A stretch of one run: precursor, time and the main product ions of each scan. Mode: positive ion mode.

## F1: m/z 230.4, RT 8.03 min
(114.2,10000);
(199.1,4670);
(195.3,1995);
(146.3,1591);
(57.1,916);
(69.1,912);
(177.3,622);
(129.2,566);
(119.2,433);
(230.4,430)

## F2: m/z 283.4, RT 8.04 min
(223.4,10000);
(181.3,9292);
(205.3,6152);
(265.4,6045);
(191.3,5991);
(163.2,5815);
(251.4,5649);
(123.2,5425);
(107.2,5347);
(223.3,5288)

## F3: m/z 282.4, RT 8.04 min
(250.4,10000);
(190.3,7788);
(218.3,3772);
(222.3,3372);
(162.3,3223);
(148.2,1488);
(176.2,1329);
(282.4,1278);
(265.4,1233);
(208.3,1153)

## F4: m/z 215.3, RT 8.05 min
(137.2,10000);
(109.2,7402);
(165.3,4194);
(169.3,2178);
(119.2,1974);
(155.3,1860);
(95.2,1851);
(113.2,1757);
(67.1,1566);
(129.2,1276)

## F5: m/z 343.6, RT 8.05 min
(114.2,10000);
(295.4,5371);
(343.6,5015);
(249.4,4548);
(327.5,4531);
(142.2,4077);
(205.3,3965);
(277.4,3826);
(251.3,3733);
(309.4,3569)

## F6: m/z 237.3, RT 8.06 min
(163.2,10000);
(177.3,7383);
(237.3,2539);
(121.2,2440);
(193.3,2438);
(123.2,2305);
(133.2,2305);
(205.3,1974);
(135.2,1581);
(149.2,1473)

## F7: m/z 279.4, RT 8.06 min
(221.3,10000);
(161.3,8516);
(203.3,8491);
(189.3,7935);
(249.4,7251);
(161.2,6641);
(175.3,6484);
(190.3,6270);
(250.4,5693);
(133.2,5576)

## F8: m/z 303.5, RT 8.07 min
(237.3,10000);
(177.3,3491);
(195.3,2615);
(163.2,2510);
(205.3,1768);
(223.3,1648);
(269.4,1353);
(121.2,1310);
(181.3,1289);
(230.3,895)

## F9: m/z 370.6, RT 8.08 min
(370.6,10000);
(165.3,8945);
(197.3,7036);
(321.5,3794);
(353.5,3376);
(156.3,2891);
(275.4,2891);
(157.2,2864);
(293.4,2439);
(352.6,2394)

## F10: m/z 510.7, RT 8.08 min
(475.7,10000);
(493.7,8208);
(461.6,7388);
(461.6,7231);
(510.7,6069);
(493.7,6064);
(443.6,6040);
(475.6,5508);
(415.6,5308);
(415.6,5068)

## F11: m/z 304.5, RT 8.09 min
(237.3,10000);
(177.3,3630);
(195.3,2603);
(163.2,2281);
(304.5,1851);
(205.3,1744);
(223.3,1635);
(269.4,1517);
(181.3,1265);
(121.2,1233)

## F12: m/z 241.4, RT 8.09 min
(163.3,10000);
(125.2,6606);
(111.2,5259);
(135.3,2561);
(67.1,2263);
(121.2,2081);
(79.1,2024);
(209.3,1968);
(191.3,1947);
(93.2,1931)

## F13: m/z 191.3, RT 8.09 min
(191.3,10000);
(173.3,5176);
(121.2,4846);
(135.2,4075);
(147.3,3982);
(149.3,3875);
(191.3,3721);
(131.2,3691);
(133.2,3396);
(149.2,3135)

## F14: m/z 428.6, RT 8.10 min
(395.6,10000);
(381.5,9194);
(363.5,8398);
(381.5,6597);
(335.5,6069);
(303.4,5791);
(413.6,5557);
(321.5,5317);
(317.5,4482);
(353.5,3936)

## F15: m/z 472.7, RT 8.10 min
(425.6,10000);
(407.6,8926);
(407.5,8418);
(439.6,8315);
(379.5,7295);
(439.6,7207);
(347.5,6401);
(361.5,5488);
(365.5,5283);
(425.6,5190)

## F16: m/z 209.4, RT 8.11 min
(109.2,10000);
(67.1,1409);
(149.3,1334);
(191.3,994);
(69.1,991);
(107.2,941);
(121.2,895);
(85.0,613);
(93.2,569);
(81.2,559)

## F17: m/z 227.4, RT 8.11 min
(109.2,10000);
(149.3,2462);
(133.2,2423);
(107.2,2137);
(121.2,2078);
(191.3,1689);
(93.2,1685);
(127.2,1656);
(71.1,1229);
(195.3,1213)

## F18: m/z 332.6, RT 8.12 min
(332.6,10000);
(332.6,8662);
(106.2,1737);
(149.2,1699);
(273.4,1658);
(303.5,1599);
(173.5,1414);
(283.4,1306);
(229.4,1260);
(223.3,1208)

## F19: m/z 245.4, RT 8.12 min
(245.5,10000);
(245.4,2700);
(232.3,1885);
(157.3,1855);
(185.3,1709);
(107.2,1367);
(93.2,1201);
(171.3,1181);
(245.4,1025);
(199.3,966)

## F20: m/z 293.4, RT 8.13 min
(115.2,10000);
(293.4,8228);
(120.2,6943);
(173.5,5776);
(233.3,5776);
(215.3,5469);
(187.3,4702);
(202.3,4683);
(233.3,4382);
(261.4,4121)

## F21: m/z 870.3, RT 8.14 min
(173.5,10000);
(173.5,4238);
(431.6,1060);
(623.9,1044);
(323.8,1040);
(449.2,1020);
(344.9,1003);
(199.2,997);
(174.7,965);
(277.3,899)

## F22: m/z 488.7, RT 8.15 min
(488.8,10000);
(421.6,8716);
(439.6,8516);
(453.6,7939);
(393.5,6919);
(421.6,5923);
(361.5,5571);
(407.5,4844);
(389.5,4729);
(379.5,4575)

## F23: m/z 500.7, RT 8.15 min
(465.6,10000);
(451.6,9697);
(433.6,8159);
(405.6,7222);
(465.7,5991);
(433.6,5659);
(483.7,5645);
(373.5,5361);
(419.5,5161);
(391.5,4365)

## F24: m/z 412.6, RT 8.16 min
(395.6,10000);
(377.5,9697);
(363.5,8643);
(317.5,6548);
(345.5,5923);
(335.5,5830);
(303.4,4875);
(257.4,4192);
(395.5,4067);
(285.4,3909)

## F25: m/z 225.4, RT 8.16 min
(225.4,10000);
(197.3,6797);
(57.1,4546);
(161.3,3872);
(121.2,3765);
(109.2,3237);
(165.3,3162);
(107.2,3123);
(105.2,3086);
(119.2,2964)

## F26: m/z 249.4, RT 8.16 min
(85.0,10000);
(189.3,6143);
(155.2,4124);
(249.4,4089);
(144.1,3809);
(249.4,3625);
(161.3,3608);
(126.1,3237);
(175.3,3167);
(189.3,2974)

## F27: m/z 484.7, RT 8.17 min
(435.6,10000);
(449.6,9438);
(417.6,7300);
(467.7,6592);
(389.5,6421);
(357.5,4880);
(449.7,4666);
(375.5,4290);
(417.6,3542);
(403.5,3396)

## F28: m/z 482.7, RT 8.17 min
(447.6,10000);
(447.6,9185);
(433.6,8940);
(465.6,7651);
(465.7,7334);
(415.6,7178);
(433.6,6704);
(415.6,6240);
(387.5,6074);
(405.6,5488)

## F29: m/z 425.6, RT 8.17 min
(391.6,10000);
(409.6,8467);
(409.6,7095);
(359.5,6802);
(377.5,6084);
(347.5,5996);
(331.5,5859);
(315.4,5557);
(375.5,5430);
(377.5,5215)

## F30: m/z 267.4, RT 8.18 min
(109.2,10000);
(249.4,5576);
(189.3,3445);
(207.3,3240);
(207.3,3157);
(267.4,2793);
(147.2,2681);
(119.2,2379);
(249.5,2219);
(111.2,2213)

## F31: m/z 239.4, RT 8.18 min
(179.3,10000);
(175.3,8979);
(193.3,8828);
(221.3,7729);
(111.2,7397);
(239.4,7192);
(133.2,6860);
(123.2,6577);
(179.2,6431);
(161.3,6294)

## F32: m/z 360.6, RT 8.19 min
(360.6,10000);
(173.3,5122);
(187.3,5039);
(160.3,3323);
(311.4,2856);
(225.4,2747);
(293.4,2729);
(142.3,2524);
(155.3,2142);
(265.4,2015)

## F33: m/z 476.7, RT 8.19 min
(476.8,10000);
(409.6,3135);
(441.6,2472);
(349.5,2223);
(459.7,2159);
(476.7,2084);
(377.5,2073);
(395.5,2058);
(427.6,1975);
(381.5,1818)

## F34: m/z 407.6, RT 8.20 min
(143.3,10000);
(407.6,6475);
(407.7,5967);
(391.6,4080);
(407.5,3616);
(84.2,3447);
(329.5,2751);
(373.5,2749);
(315.4,2642);
(389.5,2477)

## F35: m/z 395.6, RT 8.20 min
(349.5,10000);
(381.5,9707);
(363.5,7778);
(303.4,6519);
(363.5,5850);
(321.5,4563);
(259.4,4531);
(335.5,4468);
(331.4,4385);
(319.5,4253)

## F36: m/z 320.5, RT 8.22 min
(320.5,10000);
(207.3,8853);
(155.2,6763);
(179.2,5889);
(320.6,5439);
(201.3,5264);
(261.4,5220);
(239.3,4709);
(211.3,4658);
(215.3,4517)

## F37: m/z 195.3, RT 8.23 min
(137.2,10000);
(121.2,5605);
(195.3,3428);
(177.3,2310);
(93.2,2085);
(109.2,1757);
(119.2,1550);
(149.3,1478);
(107.2,1387);
(135.3,1353)

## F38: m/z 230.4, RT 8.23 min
(195.3,10000);
(137.2,4851);
(177.3,2642);
(121.2,2637);
(148.3,2573);
(230.4,2393);
(149.3,2301);
(166.3,1394);
(109.2,1356);
(119.2,1021)

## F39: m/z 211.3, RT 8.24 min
(137.2,10000);
(109.2,5278);
(121.2,5117);
(195.3,4858);
(149.3,3518);
(177.3,2969);
(107.2,2517);
(67.1,1670);
(111.2,1649);
(135.2,1559)

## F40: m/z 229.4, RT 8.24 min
(195.3,10000);
(137.2,5122);
(148.3,3396);
(177.3,3325);
(121.2,2812);
(149.3,2427);
(109.2,1691);
(166.3,1511);
(119.2,1040);
(213.4,1018)

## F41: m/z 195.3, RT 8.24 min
(137.2,10000);
(121.2,5718);
(195.3,3689);
(177.3,2345);
(93.2,2090);
(107.2,1971);
(149.3,1661);
(109.2,1515);
(119.2,1515);
(135.3,1481)

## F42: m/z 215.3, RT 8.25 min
(119.2,10000);
(137.2,7993);
(165.3,3877);
(201.3,3162);
(91.1,2471);
(95.2,2108);
(147.2,2076);
(109.2,1448);
(93.2,1270);
(67.1,846)

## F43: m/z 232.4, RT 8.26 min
(119.2,10000);
(137.2,9741);
(201.3,7402);
(165.3,7026);
(197.3,3191);
(215.3,3098);
(232.4,2391);
(183.3,2369);
(147.2,2101);
(95.2,1643)

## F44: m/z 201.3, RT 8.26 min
(119.2,10000);
(137.2,8735);
(201.3,4219);
(95.2,4009);
(91.1,3508);
(109.2,2469);
(93.2,2211);
(67.1,1497);
(147.2,1340);
(101.1,1110)

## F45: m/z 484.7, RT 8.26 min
(484.8,10000);
(449.6,1350);
(435.6,1217);
(389.5,955);
(417.6,898);
(467.7,845);
(357.5,724);
(449.7,604);
(435.6,569);
(421.6,528)

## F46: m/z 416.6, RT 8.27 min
(367.5,10000);
(349.5,7842);
(381.5,7134);
(321.5,6763);
(289.4,5747);
(399.6,5576);
(339.5,5518);
(307.4,5186);
(335.4,5024);
(261.4,4731)

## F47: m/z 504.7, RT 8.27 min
(437.6,10000);
(437.6,8618);
(469.6,8306);
(455.6,8149);
(377.5,7871);
(469.7,6040);
(409.6,5830);
(419.6,5249);
(504.7,5015);
(317.4,4956)

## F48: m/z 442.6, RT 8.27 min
(407.6,10000);
(393.5,9951);
(425.6,8364);
(117.2,7900);
(375.5,7559);
(347.5,7246);
(425.7,5435);
(365.5,4778);
(175.3,4741);
(315.4,4536)

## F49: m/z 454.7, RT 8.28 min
(405.6,10000);
(437.6,8965);
(419.6,8672);
(359.5,6362);
(387.5,6147);
(345.5,5151);
(377.5,4421);
(419.6,3843);
(299.4,3474);
(454.7,3369)

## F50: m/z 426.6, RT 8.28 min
(409.6,10000);
(391.6,9819);
(359.5,8579);
(377.5,8472);
(331.5,7412);
(377.5,6826);
(409.6,6489);
(349.5,5571);
(313.5,4465);
(363.5,4395)

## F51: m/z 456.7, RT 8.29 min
(407.5,10000);
(421.6,9287);
(407.6,8921);
(389.5,7544);
(439.6,7041);
(361.5,6528);
(421.6,5928);
(347.5,5146);
(439.6,5142);
(343.5,4805)

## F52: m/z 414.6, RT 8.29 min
(379.6,10000);
(365.5,8232);
(365.5,7725);
(347.5,7681);
(397.5,6982);
(337.5,6440);
(319.5,6396);
(397.6,5762);
(379.5,5464);
(305.4,5273)

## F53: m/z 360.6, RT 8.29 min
(360.6,10000);
(173.3,7129);
(187.3,4905);
(160.3,2986);
(311.4,2935);
(293.4,2739);
(155.3,2678);
(142.3,2126);
(265.4,2014);
(251.3,1975)

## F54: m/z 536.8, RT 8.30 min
(519.7,10000);
(501.7,9043);
(536.7,8813);
(536.9,7881);
(501.7,7080);
(519.7,6069);
(505.7,5884);
(487.7,5791);
(487.6,5337);
(441.6,5249)

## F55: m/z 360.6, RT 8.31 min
(360.6,10000);
(155.3,5400);
(187.3,4971);
(173.3,4141);
(311.4,3599);
(283.4,2991);
(160.3,2910);
(233.3,2207);
(205.3,2173);
(251.3,2029)

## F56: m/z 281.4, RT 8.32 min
(221.3,10000);
(281.4,8931);
(203.3,6543);
(161.3,6406);
(249.4,5474);
(189.3,5278);
(175.3,5186);
(109.2,5146);
(153.2,5034);
(207.3,4568)

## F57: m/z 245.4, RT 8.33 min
(181.3,10000);
(135.2,5098);
(153.2,4697);
(93.2,1946);
(139.2,1582);
(199.3,1281);
(107.2,755);
(213.3,731);
(163.2,729);
(109.2,580)

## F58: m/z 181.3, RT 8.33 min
(153.2,10000);
(135.2,5620);
(181.3,4695);
(93.2,3840);
(111.2,2483);
(55.1,2200);
(79.1,2174);
(125.2,1577);
(117.1,1571);
(107.2,1559)

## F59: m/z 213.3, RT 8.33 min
(181.3,10000);
(153.2,9062);
(135.2,6650);
(139.2,3284);
(93.2,3096);
(107.2,1494);
(111.2,1428);
(109.2,1198);
(67.1,1100);
(163.2,1050)

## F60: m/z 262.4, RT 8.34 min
(181.3,10000);
(213.3,4651);
(135.2,2937);
(153.2,2876);
(199.3,1479);
(93.2,1263);
(139.2,1184);
(262.5,972);
(163.2,845);
(155.2,727)

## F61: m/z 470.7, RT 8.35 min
(421.6,10000);
(453.6,8325);
(435.6,8105);
(375.5,7637);
(435.6,6631);
(403.5,6567);
(403.6,5601);
(393.5,5063);
(361.5,4983);
(421.6,4973)

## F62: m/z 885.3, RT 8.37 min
(173.5,10000);
(491.7,1168);
(465.6,1003);
(477.6,988);
(181.2,959);
(175.2,953);
(885.2,904);
(673.5,899);
(326.8,885);
(581.8,872)

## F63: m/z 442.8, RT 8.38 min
(117.2,10000);
(425.7,6772);
(175.3,4646);
(233.4,2861);
(407.6,2554);
(393.5,2261);
(425.6,2072);
(375.5,2052);
(365.5,1870);
(393.5,1617)

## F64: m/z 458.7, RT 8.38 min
(409.6,10000);
(423.6,7510);
(391.5,7017);
(441.6,6035);
(331.4,4993);
(363.5,4963);
(349.5,4304);
(423.6,4268);
(303.4,4216);
(381.5,4194)

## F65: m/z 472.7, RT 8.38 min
(423.6,10000);
(405.6,8853);
(437.6,8633);
(377.5,6289);
(345.5,5903);
(455.6,5439);
(363.5,4626);
(391.5,4170);
(395.6,4099);
(359.5,3965)

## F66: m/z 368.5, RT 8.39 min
(262.4,10000);
(294.4,2798);
(368.5,1488);
(263.4,1266);
(336.5,921);
(220.3,814);
(304.4,655);
(319.4,456);
(351.5,446);
(295.4,427)

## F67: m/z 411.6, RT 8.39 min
(377.5,10000);
(395.6,9814);
(363.5,8604);
(317.5,8281);
(345.5,5767);
(411.6,5459);
(273.4,4714);
(335.5,4663);
(349.5,4243);
(285.4,4158)

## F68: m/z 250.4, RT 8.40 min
(250.4,10000);
(190.3,4219);
(97.2,2003);
(191.3,1254);
(69.1,1216);
(162.3,1164);
(162.3,966);
(134.2,773);
(176.3,567);
(148.3,416)

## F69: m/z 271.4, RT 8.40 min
(239.4,10000);
(221.3,8647);
(193.3,8135);
(175.3,8125);
(203.3,7886);
(179.3,7271);
(121.2,6777);
(179.2,5967);
(133.2,4785);
(137.2,3931)

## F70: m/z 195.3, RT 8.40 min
(123.2,10000);
(135.3,6592);
(177.3,5654);
(195.3,4890);
(93.2,4558);
(107.2,3784);
(121.2,2466);
(137.2,2413);
(135.2,2239);
(114.1,2158)

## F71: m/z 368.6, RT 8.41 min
(262.4,10000);
(294.4,2876);
(368.5,1947);
(263.4,1478);
(336.5,1252);
(291.4,1082);
(333.5,989);
(319.4,950);
(351.5,914);
(368.6,892)

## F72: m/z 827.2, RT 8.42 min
(173.5,10000);
(827.2,1326);
(620.8,921);
(810.2,898);
(349.5,896);
(757.0,885);
(672.0,884);
(299.5,881);
(569.4,864);
(672.5,864)

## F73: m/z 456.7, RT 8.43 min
(421.6,10000);
(389.5,8691);
(407.6,8662);
(439.6,8306);
(407.5,6787);
(361.5,6289);
(439.6,5825);
(343.5,5020);
(361.5,5020);
(379.5,4888)

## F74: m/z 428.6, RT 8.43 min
(381.5,10000);
(363.5,8818);
(395.6,8115);
(335.5,6284);
(413.6,5029);
(353.5,4985);
(303.4,4954);
(317.5,4636);
(321.5,4485);
(349.5,4397)

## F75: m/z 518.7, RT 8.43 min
(451.6,10000);
(391.5,7974);
(469.6,7432);
(419.6,6943);
(483.7,6602);
(423.6,5747);
(518.8,5376);
(501.7,5347);
(437.6,5283);
(470.6,5156)

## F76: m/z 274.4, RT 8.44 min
(144.2,10000);
(116.2,5986);
(176.3,5264);
(84.1,4077);
(158.2,2479);
(257.4,2340);
(239.4,2078);
(98.2,2015);
(161.3,1730);
(274.5,1682)

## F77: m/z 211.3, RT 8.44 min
(151.3,10000);
(211.3,7666);
(151.2,7495);
(81.2,5830);
(133.2,4895);
(193.3,3740);
(95.2,3381);
(107.2,3027);
(79.1,2993);
(109.2,2971)

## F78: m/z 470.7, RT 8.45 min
(421.6,10000);
(435.6,7100);
(453.6,6934);
(435.6,6445);
(403.5,6162);
(375.5,5728);
(403.6,5610);
(421.6,5396);
(361.5,5122);
(343.5,4729)

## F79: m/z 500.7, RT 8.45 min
(451.6,10000);
(465.6,9404);
(433.6,8232);
(465.7,8052);
(405.6,7373);
(433.6,6802);
(373.5,5664);
(451.6,5635);
(483.7,5508);
(391.5,4846)

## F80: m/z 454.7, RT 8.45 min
(422.7,10000);
(454.7,2150);
(405.6,2109);
(419.6,1912);
(437.6,1859);
(423.7,1852);
(359.5,1550);
(387.5,1467);
(377.5,1148);
(327.4,1137)

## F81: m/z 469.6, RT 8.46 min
(469.6,10000);
(435.6,5420);
(421.6,5337);
(453.6,4329);
(403.5,3486);
(435.6,3440);
(375.5,3293);
(361.5,2496);
(469.6,2338);
(393.5,2260)

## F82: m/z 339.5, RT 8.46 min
(275.3,10000);
(219.3,8735);
(279.4,7969);
(339.5,7476);
(247.3,7471);
(321.5,7163);
(261.4,6831);
(191.3,6123);
(257.3,6006);
(201.3,5469)

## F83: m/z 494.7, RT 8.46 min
(477.7,10000);
(445.6,8833);
(459.7,7871);
(494.7,6240);
(427.6,5591);
(463.6,5269);
(385.5,4495);
(417.6,4475);
(399.6,4209);
(431.6,4131)

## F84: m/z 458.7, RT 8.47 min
(411.6,10000);
(393.5,9194);
(425.6,8662);
(333.5,6348);
(365.5,5874);
(379.5,5767);
(361.5,5366);
(351.5,4563);
(319.4,3972);
(315.4,3906)

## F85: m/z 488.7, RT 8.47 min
(421.6,10000);
(439.6,9390);
(453.6,7842);
(393.5,6577);
(421.6,6182);
(379.5,6128);
(453.7,5752);
(407.5,5566);
(361.5,5181);
(389.5,4944)

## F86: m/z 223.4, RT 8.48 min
(165.3,10000);
(223.4,8730);
(123.2,6099);
(223.4,4609);
(139.2,3577);
(85.1,3538);
(177.3,3245);
(137.2,2646);
(163.3,2627);
(95.2,2517)

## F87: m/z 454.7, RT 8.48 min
(422.7,10000);
(454.7,2366);
(423.7,2217);
(405.6,1273);
(437.6,1055);
(419.6,996);
(387.5,872);
(377.5,848);
(359.5,809);
(327.4,706)

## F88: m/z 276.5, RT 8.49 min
(245.4,10000);
(227.4,7925);
(191.3,4258);
(163.3,3918);
(181.3,3879);
(209.3,3792);
(121.2,3074);
(111.2,2183);
(241.4,1989);
(135.3,1393)

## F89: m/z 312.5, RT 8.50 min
(263.4,10000);
(281.4,7261);
(217.3,5449);
(277.4,4558);
(235.4,3142);
(151.2,2206);
(295.4,2028);
(252.4,1946);
(221.3,1135);
(135.2,1116)

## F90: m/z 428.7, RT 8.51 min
(379.5,10000);
(411.6,8213);
(393.6,7524);
(393.5,6982);
(333.5,6885);
(319.4,6284);
(351.5,5776);
(361.5,5562);
(361.5,5425);
(411.6,4673)

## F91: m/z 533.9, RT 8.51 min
(462.7,10000);
(463.7,4456);
(533.7,4185);
(480.8,3330);
(533.8,2988);
(337.6,2979);
(173.5,2441);
(533.7,1888);
(517.7,1786);
(407.5,1736)

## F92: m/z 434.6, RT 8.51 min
(434.6,10000);
(434.8,8818);
(417.6,8491);
(434.6,7461);
(434.6,6738);
(403.5,6221);
(307.4,6099);
(247.3,5356);
(325.4,5303);
(367.5,5269)

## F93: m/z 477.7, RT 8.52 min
(477.6,10000);
(477.7,6426);
(461.6,4197);
(477.7,3735);
(443.6,2942);
(461.7,2937);
(460.7,2839);
(443.6,2678);
(446.6,2639);
(428.6,1923)

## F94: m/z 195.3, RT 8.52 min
(119.2,10000);
(109.2,7441);
(195.3,7319);
(135.2,7300);
(177.3,7031);
(135.3,6992);
(121.2,6934);
(123.2,5918);
(107.2,5884);
(93.2,5850)

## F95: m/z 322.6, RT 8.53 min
(322.6,10000);
(290.5,2155);
(291.5,239);
(262.5,199);
(179.3,107)

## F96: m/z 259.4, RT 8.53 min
(245.4,10000);
(121.2,5239);
(163.3,3015);
(227.4,2532);
(139.2,2485);
(135.3,1704);
(93.2,1498);
(145.2,1465);
(181.3,1260);
(79.1,1205)

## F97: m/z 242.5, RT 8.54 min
(242.5,10000);
(142.3,2251);
(186.4,1106);
(184.4,516);
(100.2,338);
(130.3,169);
(57.1,131)

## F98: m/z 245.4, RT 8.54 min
(245.4,10000);
(121.2,8721);
(163.3,4260);
(139.2,3486);
(227.4,3242);
(93.2,3196);
(135.3,2615);
(79.1,2296);
(145.2,2001);
(81.2,1891)

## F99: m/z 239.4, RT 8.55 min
(239.4,10000);
(179.3,5112);
(239.4,4382);
(207.3,3682);
(119.2,3181);
(161.3,2920);
(95.2,2480);
(179.2,2400);
(107.2,2307);
(133.2,2284)

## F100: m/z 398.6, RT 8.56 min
(349.5,10000);
(381.5,7793);
(321.5,6704);
(289.4,5742);
(303.4,5503);
(363.5,5503);
(363.5,4695);
(349.5,4321);
(261.4,4316);
(243.3,4282)

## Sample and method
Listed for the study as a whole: Synechococcus, environmental samples
Instrument: Orbitrap ID-X
Extract: PPL solid-phase extraction
Method: Orbitrap ID-X, positive mode, MS2
Project: DOM Interlab-LCMS 2021 - lab13
Repository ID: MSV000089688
